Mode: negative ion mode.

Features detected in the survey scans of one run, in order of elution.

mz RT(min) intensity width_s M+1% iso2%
116.335 16.36 4.1e0 13 - -
135.903 16.38 4.1e0 8 - -
111.013 16.38 3.0e0 6 - -
501.127 16.39 5.1e0 6 - -
339.197 16.39 4.1e0 13 - -
714.221 16.41 1.5e1 7 - -
283.789 16.41 7.1e0 13 - -
218.833 16.44 7.1e0 5 - -
172.960 16.46 5.7e0 11 - -
125.932 16.48 9.0e0 13 - -
123.908 16.48 6.1e0 8 - -
116.670 16.49 9.3e0 7 - -
183.998 16.49 5.1e0 7 - -
325.194 16.51 1.2e1 9 - -
927.260 16.51 8.1e0 5 - -
383.717 16.53 1.6e1 10 - -
234.825 16.53 1.3e1 18 - -
169.878 16.55 8.6e0 11 - -
176.852 16.56 5.5e0 4 - -
113.764 16.56 2.0e0 9 - -
262.788 16.58 4.1e0 6 - -
113.257 16.60 5.1e0 11 - -
167.889 16.60 5.1e0 11 - -
117.357 16.60 4.1e0 8 - -
118.927 16.61 1.3e1 15 - -
159.900 16.61 3.0e0 5 - -
198.869 16.63 1.4e1 14 - -
339.205 16.63 4.1e0 7 - -
101.568 16.63 2.0e0 7 - -
568.989 16.65 8.4e0 11 - -
132.999 16.66 1.0e1 6 - -
117.861 16.68 3.0e0 8 - -
118.287 16.68 3.0e0 8 - -
117.022 16.70 6.3e0 15 - -
116.552 16.70 4.1e0 7 - -
116.994 16.70 4.1e0 8 - -
101.676 16.70 3.0e0 8 - -
128.036 16.72 5.1e0 8 - -
144.930 16.73 1.3e1 14 - -
166.999 16.73 4.1e0 10 - -
